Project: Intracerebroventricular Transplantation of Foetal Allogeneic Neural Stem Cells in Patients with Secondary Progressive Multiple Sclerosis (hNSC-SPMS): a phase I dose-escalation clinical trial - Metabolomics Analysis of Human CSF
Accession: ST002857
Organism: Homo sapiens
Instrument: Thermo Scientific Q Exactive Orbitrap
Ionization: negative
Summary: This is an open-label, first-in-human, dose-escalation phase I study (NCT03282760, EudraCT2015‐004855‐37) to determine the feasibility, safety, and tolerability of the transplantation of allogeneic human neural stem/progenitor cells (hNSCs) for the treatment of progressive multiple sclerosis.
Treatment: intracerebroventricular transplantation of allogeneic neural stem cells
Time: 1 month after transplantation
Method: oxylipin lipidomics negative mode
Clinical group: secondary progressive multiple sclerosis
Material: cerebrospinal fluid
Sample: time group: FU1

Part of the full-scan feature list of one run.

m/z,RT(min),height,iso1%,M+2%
411.8810,0.59,2.5e5,-,-
254.9169,0.59,2.1e5,-,-
748.8713,0.59,2.1e5,-,-
297.9007,0.59,2.0e5,-,-
406.9673,0.59,1.8e5,-,-
598.8531,0.59,1.5e5,-,-
145.0972,0.59,1.4e5,-,-
614.8950,0.59,1.2e5,-,-
173.1036,0.59,1.2e5,-,-
322.9140,0.59,9.7e4,-,-
360.9620,0.59,9.3e4,-,-
682.8826,0.59,8.7e4,-,-
428.9486,0.59,8.6e4,-,-
479.8684,0.59,7.6e4,-,-
337.8935,0.59,7.0e4,-,-
463.0413,0.59,6.5e4,-,-
390.8888,0.59,6.1e4,-,-
398.8853,0.59,5.6e4,-,-
171.0015,0.59,5.1e4,-,-
335.9168,0.59,4.0e4,-,-
192.1138,0.59,3.7e4,-,-
260.9178,0.59,3.5e4,-,-
397.8889,0.59,3.2e5,-,-
428.9616,0.59,3.2e5,-,-
326.9034,0.59,3.0e5,-,-
171.0266,0.59,2.8e5,-,-
433.8753,0.59,2.1e5,-,-
258.9159,0.59,1.8e5,-,-
501.8630,0.59,1.5e5,-,-
224.9990,0.59,1.4e5,-,-
254.9264,0.59,1.3e5,-,-
462.8783,0.59,1.3e5,-,-
569.8490,0.59,1.2e5,-,-
530.8662,0.59,1.2e5,-,-
637.8370,0.59,1.1e5,-,-
666.8411,0.59,1.0e5,-,-
349.0607,0.59,9.6e4,-,-
261.9142,0.59,9.0e4,-,-
328.9040,0.59,7.8e4,-,-
458.8741,0.59,7.8e4,-,-
224.0316,0.59,7.8e4,-,-
129.9746,0.59,7.6e4,-,-
142.9951,0.59,7.3e4,-,-
601.8511,0.59,7.0e4,-,-
358.9587,0.59,7.0e4,-,-
465.8759,0.59,6.9e4,-,-
439.8887,0.59,6.6e4,-,-
196.9712,0.59,6.3e4,-,-
290.9714,0.59,5.6e4,-,-
336.9418,0.59,5.3e4,-,-
680.0578,0.59,4.4e4,-,-
225.1242,0.59,4.1e4,-,-
278.9711,0.59,3.2e4,-,-
632.9254,0.60,2.8e5,-,-
700.9128,0.60,2.3e5,-,-
768.8995,0.60,1.8e5,-,-
213.0850,0.60,1.4e5,-,-
322.9043,0.60,1.2e5,-,-
329.9018,0.60,1.1e5,-,-
417.0483,0.60,1.0e5,-,-
485.0354,0.60,1.0e5,-,-
553.0235,0.60,9.5e4,-,-
371.9015,0.60,9.2e4,-,-
131.0814,0.60,8.0e4,-,-
304.9481,0.60,6.0e4,-,-
151.0114,0.60,4.4e4,-,-
650.8673,0.61,3.1e5,-,-
582.8806,0.61,3.0e5,-,-
242.9434,0.61,3.0e5,-,-
514.8934,0.61,2.9e5,-,-
718.8548,0.61,2.7e5,-,-
446.9059,0.61,2.4e5,-,-
310.9312,0.61,2.3e5,-,-
786.8421,0.61,2.1e5,-,-
581.1412,0.61,1.8e5,-,-
400.9093,0.61,1.7e5,-,-
332.9221,0.61,1.3e5,-,-
688.9980,0.61,1.3e5,-,-
488.8870,0.61,2.5e5,-,-
350.9453,0.62,1.2e5,-,-
232.8967,0.62,3.0e5,-,-
125.8720,0.62,2.6e5,-,-
714.6280,0.62,2.2e5,-,-
127.8690,0.62,1.3e5,-,-
334.8517,0.63,3.0e5,-,-
332.8546,0.63,2.7e5,-,-
206.9079,0.63,3.0e5,-,-
660.6620,0.63,2.8e5,-,-
264.8670,0.63,2.8e5,-,-
294.8149,0.63,2.4e5,-,-
176.8998,0.63,1.9e5,-,-
164.9086,0.63,1.9e5,-,-
240.9689,0.63,1.8e5,-,-
244.8880,0.63,1.7e5,-,-
186.9288,0.63,1.7e5,-,-
302.8465,0.63,1.6e5,-,-
326.8199,0.63,1.4e5,-,-
772.5867,0.63,1.4e5,-,-
776.5794,0.63,1.3e5,-,-
361.0243,0.63,1.3e5,-,-
